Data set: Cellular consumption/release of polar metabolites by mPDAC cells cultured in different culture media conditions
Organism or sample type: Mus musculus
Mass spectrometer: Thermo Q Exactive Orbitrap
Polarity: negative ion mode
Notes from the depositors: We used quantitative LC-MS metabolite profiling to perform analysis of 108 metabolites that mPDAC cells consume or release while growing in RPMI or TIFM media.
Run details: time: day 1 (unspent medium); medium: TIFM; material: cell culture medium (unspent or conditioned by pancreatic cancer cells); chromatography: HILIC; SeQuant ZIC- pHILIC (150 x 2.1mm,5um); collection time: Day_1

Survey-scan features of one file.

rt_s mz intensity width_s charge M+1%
657 281.013 6.3e4 12 - -
657 236.955 5.2e4 14 - -
657 290.987 4.4e4 10 - -
657 397.992 3.0e4 18 - -
657 228.934 2.8e4 17 - -
658 320.014 1.7e5 17 - -
658 94.984 1.0e5 18 - -
658 276.934 6.9e4 23 - -
658 281.110 6.3e4 12 - -
658 277.966 5.0e4 27 - -
658 166.959 5.0e4 23 - -
658 94.994 4.3e4 12 - -
658 209.936 4.0e4 15 - -
658 155.948 3.7e4 12 - -
658 278.003 3.7e4 12 - -
658 156.945 3.3e4 12 - -
658 130.088 3.2e4 39 - -
658 263.099 3.1e4 23 - -
658 103.041 2.7e4 11 - -
658 202.074 2.4e4 30 - -
658 160.084 2.3e4 12 - -
658 134.974 2.2e4 10 - -
659 210.933 1.7e5 12 - -
659 310.904 1.4e5 7 1 25
659 147.050 1.2e5 12 - -
659 233.926 9.1e4 10 - -
659 116.929 8.6e4 15 - -
659 297.975 8.1e4 13 - -
659 313.933 7.9e4 13 - -
659 286.914 7.8e4 10 - -
659 288.911 4.0e4 7 - -
659 298.916 3.6e4 12 - -
659 321.013 2.7e4 13 - -
659 334.989 2.1e4 8 - -
659 121.031 2.0e4 18 - -
660 195.908 4.9e4 18 - -
660 234.923 4.5e4 12 - -
660 411.093 3.7e4 14 - -
660 140.920 3.4e4 31 - -
660 104.004 3.3e4 44 - -
660 292.894 3.2e4 10 - -
660 78.919 3.1e4 16 - -
660 184.969 2.8e4 17 - -
660 162.961 2.7e4 24 - -
660 136.938 2.5e4 5 - -
660 233.976 2.0e4 15 - -
661 254.884 1.1e5 17 - -
661 263.146 5.5e4 10 - -
661 241.014 5.3e4 12 - -
661 272.885 4.8e4 18 - -
661 261.000 3.9e4 7 - -
661 300.979 2.9e4 10 - -
663 194.907 2.3e5 40 - -
663 94.978 1.1e5 16 - -
663 214.037 5.7e4 14 - -
663 237.952 4.3e4 14 - -
663 80.917 3.1e4 29 - -
663 228.030 2.9e4 19 - -
663 246.036 2.1e4 6 - -
663 123.990 2.0e4 23 - -
664 252.886 1.1e5 20 - -
664 145.020 8.1e4 6 - -
664 286.164 7.3e4 11 - -
664 159.490 4.1e4 10 - -
664 127.898 2.2e4 24 - -
664 86.025 2.1e4 35 - -
664 267.960 2.0e4 6 - -
664 330.864 2.0e4 13 - -
665 149.029 1.7e5 10 - -
665 323.999 1.6e5 8 - -
665 94.984 1.0e5 12 - -
665 249.028 5.5e4 8 - -
665 201.988 5.1e4 7 - -
665 138.049 4.2e4 12 - -
665 236.025 4.0e4 8 - -
665 344.979 3.5e4 8 - -
665 173.011 3.4e4 11 - -
665 246.029 3.4e4 6 - -
665 124.020 2.4e4 12 - -
666 396.960 9.2e4 8 1 24
666 161.995 8.7e4 11 - -
666 295.969 7.4e4 6 - -
666 140.019 5.7e4 8 - -
666 303.015 5.2e4 7 - -
666 223.996 5.1e4 8 - -
666 401.977 4.1e4 8 - -
666 172.027 3.7e4 23 - -
666 391.958 3.6e4 5 - -
666 120.013 3.4e4 14 - -
666 304.119 2.8e4 5 - -
666 140.005 2.2e4 7 - -
666 255.010 2.0e4 8 - -
667 254.062 2.2e5 11 - -
667 281.033 1.9e5 7 - -
667 217.991 1.1e5 8 - -
667 270.970 8.5e4 7 - -
667 245.032 5.5e4 7 - -
667 152.036 5.3e4 10 - -
667 313.979 4.9e4 6 - -
667 94.985 4.2e4 12 - -
